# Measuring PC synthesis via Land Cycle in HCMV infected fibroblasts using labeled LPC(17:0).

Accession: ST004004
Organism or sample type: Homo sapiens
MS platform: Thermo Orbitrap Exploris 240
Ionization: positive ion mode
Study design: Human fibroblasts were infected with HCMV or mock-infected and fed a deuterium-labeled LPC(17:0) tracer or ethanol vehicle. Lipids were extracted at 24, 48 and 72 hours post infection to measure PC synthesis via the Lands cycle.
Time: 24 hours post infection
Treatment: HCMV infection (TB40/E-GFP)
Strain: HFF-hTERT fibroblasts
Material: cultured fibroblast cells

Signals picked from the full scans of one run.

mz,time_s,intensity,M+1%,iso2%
1285.286,93,1.4e5,-,-
1289.203,93,1.4e5,-,-
813.419,93,1.1e5,-,-
552.605,93,1.0e5,-,-
1057.887,93,9.0e4,-,-
1301.109,94,2.6e5,-,-
723.485,94,1.4e5,-,-
1134.188,94,1.3e5,-,-
1483.937,94,9.2e4,-,-
906.348,94,7.6e4,-,-
1292.161,94,6.9e4,-,-
400.828,94,6.7e4,-,-
1074.233,94,1.2e5,-,-
476.306,94,6.6e4,-,-
414.037,95,1.1e5,-,-
790.430,95,9.1e4,-,-
506.030,95,7.7e4,-,-
226.952,95,7.4e4,-,-
215.125,95,3.5e5,-,-
243.016,95,1.7e5,-,-
370.295,95,1.7e5,-,-
947.406,95,9.2e4,-,-
353.222,95,9.1e4,-,-
427.280,95,7.2e4,-,-
335.106,96,4.3e5,21,-
356.280,96,3.0e5,-,-
464.155,96,1.4e5,-,-
447.066,96,1.2e5,-,-
309.127,97,1.2e5,-,-
520.045,97,1.0e5,-,-
418.992,97,6.7e4,-,-
400.021,97,7.4e4,-,-
428.946,97,7.2e4,-,-
420.129,98,1.5e5,-,-
470.114,98,1.4e5,-,-
534.061,99,1.2e5,-,-
257.100,99,1.2e5,-,-
253.017,99,9.0e4,-,-
1320.044,99,8.3e4,-,-
283.175,99,6.8e4,-,-
1132.191,99,1.3e5,-,-
955.837,99,1.2e5,-,-
292.001,99,9.3e4,-,-
368.979,99,8.2e4,-,-
1324.038,100,8.5e4,-,-
232.960,100,8.0e4,-,-
425.084,101,3.1e5,-,-
447.129,101,1.9e5,-,-
216.923,101,9.6e4,-,-
456.977,101,8.8e4,-,-
290.911,101,7.6e4,-,-
320.939,101,7.2e4,-,-
701.227,101,6.7e4,-,-
469.110,101,5.5e5,-,-
612.170,101,4.8e5,38,-
656.197,101,4.5e5,-,-
273.167,101,4.0e5,22,-
281.048,101,3.0e5,-,-
241.105,101,1.8e5,-,-
233.078,101,1.7e5,-,-
331.209,101,1.7e5,-,-
239.089,101,1.4e5,-,-
257.136,101,1.3e5,-,-
229.000,101,1.3e5,-,-
513.137,101,1.3e5,-,-
428.053,101,1.1e5,-,-
359.026,101,1.1e5,-,-
271.047,101,9.5e4,-,-
357.283,101,9.4e4,-,-
283.115,101,7.0e4,-,-
336.953,102,3.4e5,-,-
442.068,102,1.3e5,-,-
974.289,102,9.2e4,-,-
338.950,102,7.3e4,-,-
387.057,102,2.0e5,-,-
438.967,102,1.1e5,-,-
308.922,102,9.1e4,-,-
1326.035,102,7.9e4,-,-
257.031,103,1.3e5,-,-
229.141,103,1.2e5,-,-
207.102,103,6.8e4,-,-
262.971,104,4.0e5,-,-
266.173,104,4.0e5,-,-
617.126,104,3.0e5,35,-
364.984,104,2.4e5,30,-
596.200,104,1.5e5,36,-
309.227,104,9.0e4,-,-
1306.137,104,7.2e4,-,-
431.095,104,2.8e5,-,-
248.955,104,2.8e5,-,-
661.153,104,2.7e5,-,-
424.951,104,2.0e5,23,-
657.200,104,2.0e5,-,-
309.080,104,1.9e5,-,-
237.076,104,1.6e5,-,-
203.004,105,4.2e5,-,-
350.969,105,4.0e5,-,-
201.025,105,3.0e5,-,-
227.040,105,2.1e5,-,-
410.935,105,1.8e5,33,-
389.251,105,1.2e5,-,-
373.041,105,1.2e5,-,-
227.125,105,9.6e4,-,-
484.918,105,7.6e4,-,-
447.023,105,7.3e4,-,-
442.962,105,7.2e4,-,-
562.093,105,6.9e4,-,-
359.205,105,6.6e4,-,-
213.024,106,6.3e5,-,-
276.986,106,5.4e5,-,-
295.064,106,5.3e5,-,-
267.033,106,2.3e5,-,-
215.040,106,1.9e5,-,-
700.224,106,1.5e5,-,-
386.290,106,1.2e5,-,-
306.017,106,9.3e4,-,-
321.030,106,9.2e4,-,-
793.461,106,7.6e4,64,-
271.079,106,6.8e4,-,-
269.012,106,6.8e4,-,-
353.117,106,1.4e5,-,-
243.120,106,9.6e4,-,-
1078.227,106,7.4e4,-,-
952.324,107,8.4e4,-,-
292.999,107,8.1e4,-,-
319.033,107,7.0e5,-,-
333.049,107,6.5e5,22,-
375.096,107,8.4e4,-,-
278.983,107,7.0e4,-,-
294.997,107,6.8e4,-,-
322.937,108,2.4e5,-,-
447.293,108,1.4e5,-,-
790.475,108,8.2e4,-,-
626.234,108,7.9e4,-,-
470.902,108,7.5e4,-,-
318.942,109,4.6e5,19,-
304.927,109,2.5e5,-,-
233.032,109,1.9e5,-,-
374.735,109,1.6e5,-,-
396.920,109,1.6e5,-,-
846.392,109,7.9e4,-,-
226.180,109,3.7e5,-,-
218.019,109,2.3e5,-,-
443.341,109,1.8e5,-,-
451.230,109,1.6e5,-,-
217.107,109,1.5e5,-,-
485.008,109,9.8e4,-,-
209.115,109,8.9e4,-,-
802.410,109,8.7e4,-,-
337.953,109,8.4e4,-,-
952.363,109,7.7e4,-,-
674.557,109,7.0e4,-,-
493.066,109,6.6e4,-,-
367.132,110,2.2e5,-,-
800.413,110,1.4e5,-,-
1292.238,110,1.2e5,-,-
796.419,110,1.1e5,-,-
470.100,110,1.0e5,-,-
435.235,110,9.1e4,-,-
893.269,110,8.5e4,-,-
792.471,110,8.4e4,-,-
914.334,110,8.1e4,-,-
788.506,110,7.9e4,-,-
544.617,110,7.8e4,-,-
916.330,110,7.1e4,-,-
291.002,111,5.8e5,-,-
548.077,111,1.3e5,-,-
384.296,111,1.2e5,-,-
225.110,111,1.1e5,-,-
470.993,111,1.0e5,-,-
397.011,111,9.0e4,-,-
214.024,111,8.6e4,-,-
795.458,111,7.8e4,-,-
972.292,111,7.0e4,-,-
442.337,111,6.9e5,-,-
606.569,111,2.9e5,-,-
367.269,111,1.4e5,-,-
502.126,111,1.4e5,-,-
439.057,111,1.1e5,-,-
343.115,111,1.1e5,-,-
258.818,111,1.0e5,-,-
382.904,111,1.0e5,-,-
456.084,111,9.7e4,-,-
516.141,111,9.7e4,-,-
761.660,111,9.0e4,-,-
239.125,111,8.9e4,-,-
432.098,111,8.8e4,-,-
494.646,111,8.7e4,-,-
670.519,111,8.6e4,-,-
353.222,111,7.9e4,-,-
211.130,111,7.1e4,-,-
349.123,111,6.7e4,-,-
810.531,111,6.7e4,-,-
804.213,112,6.4e5,46,12
261.110,112,3.4e5,-,-
492.649,112,2.3e5,-,-
411.026,112,1.8e5,-,-
809.169,112,1.7e5,-,-
243.076,112,1.6e5,-,-
486.658,112,1.1e5,-,-
411.237,112,1.1e5,-,-
492.176,112,8.5e4,-,-
387.180,112,8.3e4,-,-
223.130,112,7.4e4,-,-
305.017,113,6.6e5,-,-
848.239,113,4.5e5,45,14
232.035,113,2.2e5,-,-
403.103,113,2.1e5,-,-
379.000,113,1.8e5,-,-
833.242,113,1.7e5,-,-
853.195,113,1.5e5,58,-
393.016,113,1.5e5,-,-
798.416,113,1.4e5,-,-
320.033,113,1.2e5,-,-
407.031,113,1.2e5,-,-
595.144,113,1.1e5,-,-
395.243,113,9.9e4,-,-
576.108,113,9.5e4,-,-
562.092,113,9.3e4,-,-
307.014,113,8.6e4,-,-
359.026,113,7.3e4,-,-
404.207,113,7.0e4,-,-
332.958,113,4.8e5,25,22
346.974,113,2.4e5,-,-
568.145,113,1.9e5,-,-
401.073,113,1.5e5,-,-
705.179,113,9.8e4,-,-
335.046,113,9.5e4,-,-
241.141,113,8.3e4,-,-
351.968,113,7.6e4,-,-
263.970,113,7.5e4,-,-
232.039,114,1.0e5,-,-
305.159,114,8.6e4,-,-
453.073,114,8.2e4,-,-
259.066,114,8.0e4,-,-
474.147,114,7.5e5,19,-
415.088,114,1.7e5,-,-
892.266,114,1.5e5,-,-
1084.308,114,1.2e5,-,-
200.009,114,8.4e4,-,-
794.423,114,8.2e4,-,-
359.205,114,7.3e4,-,-
996.256,115,4.5e5,-,-
1040.282,115,3.2e5,52,-
323.095,115,3.0e5,-,-
247.107,115,1.7e5,-,-
440.212,115,1.2e5,-,-
246.050,115,1.2e5,-,-
761.191,115,1.1e5,-,-
517.170,115,8.9e4,-,-
249.104,115,8.9e4,-,-
618.130,115,8.3e4,-,-
274.274,116,3.7e5,-,-
219.016,116,1.6e5,-,-
449.153,116,1.2e5,-,-
436.269,116,1.1e5,-,-
221.117,116,8.6e4,-,-
306.017,116,8.0e4,-,-
537.166,116,7.1e4,-,-
425.311,116,1.0e5,-,-
1070.212,116,9.2e4,-,-
442.962,116,6.8e4,-,-
317.173,116,6.6e4,-,-
716.470,117,1.0e5,-,-
484.270,117,7.1e4,-,-
720.464,117,6.9e4,-,-
997.259,118,3.2e5,37,-
277.179,118,1.5e5,-,-
542.594,118,1.2e5,-,-
284.295,118,9.8e4,-,-
500.379,118,6.5e5,-,-
467.074,118,4.1e5,-,-
760.188,118,1.9e5,-,-
658.511,118,1.5e5,-,-
1068.215,118,1.1e5,-,-
718.466,118,1.1e5,-,-
470.993,118,8.9e4,-,-
443.120,118,8.6e4,-,-
602.550,118,8.4e4,-,-
488.110,118,7.5e4,-,-
349.124,118,7.4e4,-,-
258.818,118,6.7e4,-,-
440.281,119,7.7e5,28,-
397.259,119,3.2e5,30,-
952.230,119,1.5e5,-,-
425.042,119,1.1e5,-,-
445.237,119,5.3e5,27,-
285.133,119,4.3e5,21,-
600.553,119,1.4e5,-,-
348.064,119,1.4e5,-,-
426.677,119,1.1e5,-,-
424.680,119,1.0e5,-,-
486.632,119,8.4e4,-,-
604.546,119,8.2e4,-,-
341.196,120,6.6e5,-,-
435.214,120,2.0e5,-,-
461.211,120,1.8e5,-,-
660.508,120,1.2e5,-,-
544.591,120,1.1e5,-,-
489.243,120,9.2e4,-,-
324.189,120,7.4e4,-,-
306.766,120,7.4e4,-,-
497.132,120,6.9e4,-,-
267.123,121,8.9e5,17,-
414.285,121,6.0e5,-,-
329.005,121,1.4e5,-,-
484.635,121,1.1e5,-,-
482.638,121,9.3e4,-,-
776.425,121,7.6e4,-,-
541.394,121,7.4e4,-,-
453.074,121,7.3e4,-,-
540.597,121,9.2e4,-,-
349.061,122,1.1e5,-,-
598.555,122,8.3e4,-,-
460.214,122,6.8e4,-,-
592.538,122,6.7e4,-,-
559.425,123,2.6e5,-,-
501.383,123,1.8e5,-,-
366.721,123,1.3e5,-,-
454.108,123,8.1e4,-,-
310.760,123,8.0e4,-,-
368.718,123,1.1e5,-,-
370.295,123,7.5e4,-,-
652.494,124,9.0e4,-,-
237.185,124,6.7e4,-,-
361.080,124,4.1e5,-,-
304.300,124,3.8e5,24,-
421.246,124,9.3e4,-,-
347.064,125,8.7e5,-,-
308.762,125,1.2e5,-,-
327.008,125,1.1e5,-,-
278.893,125,1.1e5,-,-
375.096,126,4.2e5,16,-
214.253,126,8.3e4,-,-
277.143,126,8.3e4,-,-
388.100,126,1.1e5,-,-
259.169,127,1.5e5,-,-
574.264,127,1.1e5,-,-
880.214,128,1.6e5,-,-
391.284,128,1.2e5,-,-
486.212,130,8.7e5,-,-
616.463,130,7.9e5,-,-
448.150,130,5.5e5,18,-
1233.328,130,1.9e5,-,-
221.190,130,1.1e5,-,-
410.082,130,1.1e5,-,-
806.220,130,8.9e4,-,-
558.421,130,7.0e5,-,-
879.211,130,3.3e5,-,-
516.222,130,2.3e5,-,-
498.379,130,1.7e5,-,-
469.044,131,1.3e5,-,-
468.077,131,1.1e5,-,-
343.295,131,1.1e5,-,-
405.126,131,1.1e5,-,-
373.092,131,1.1e5,-,-
454.108,131,8.5e4,-,-
834.239,133,1.0e5,-,-
687.168,135,3.6e5,-,-
493.147,135,1.8e5,-,-
444.241,135,1.6e5,-,-
218.019,135,8.1e4,-,-
208.206,135,2.3e5,-,-
1188.298,135,2.0e5,62,-
223.064,135,1.1e5,-,-
418.259,135,1.0e5,-,-
687.201,136,1.8e5,-,-
612.183,136,1.3e5,-,-
715.033,136,3.7e5,-,-
1071.253,136,1.9e5,-,-
833.241,136,1.4e5,-,-
639.212,136,1.3e5,-,-
769.976,136,1.3e5,-,-
307.248,137,4.3e5,-,-
617.466,137,3.2e5,-,-
824.934,137,1.5e5,-,-
488.191,138,5.4e5,26,-
772.990,138,2.8e5,-,-
536.165,138,2.1e5,-,-
682.213,138,7.3e5,-,-
723.284,138,3.4e5,-,-
717.031,138,2.1e5,-,-
439.285,138,2.1e5,-,-
650.222,138,2.0e5,-,-
637.211,139,2.2e5,-,-
207.065,139,1.8e5,-,-
903.268,140,3.9e5,-,-
1214.313,140,3.1e5,72,-
415.288,140,2.3e5,-,-
471.165,140,5.6e5,-,-
719.044,140,5.3e5,-,-
709.016,140,5.0e5,42,-
210.193,140,3.6e5,-,-
826.930,140,3.0e5,-,-
675.508,140,2.4e5,-,-
444.165,141,8.5e5,-,-
659.071,141,8.3e5,-,-
645.148,141,5.7e5,-,-
779.001,141,2.0e5,-,-
341.066,142,4.0e5,-,-
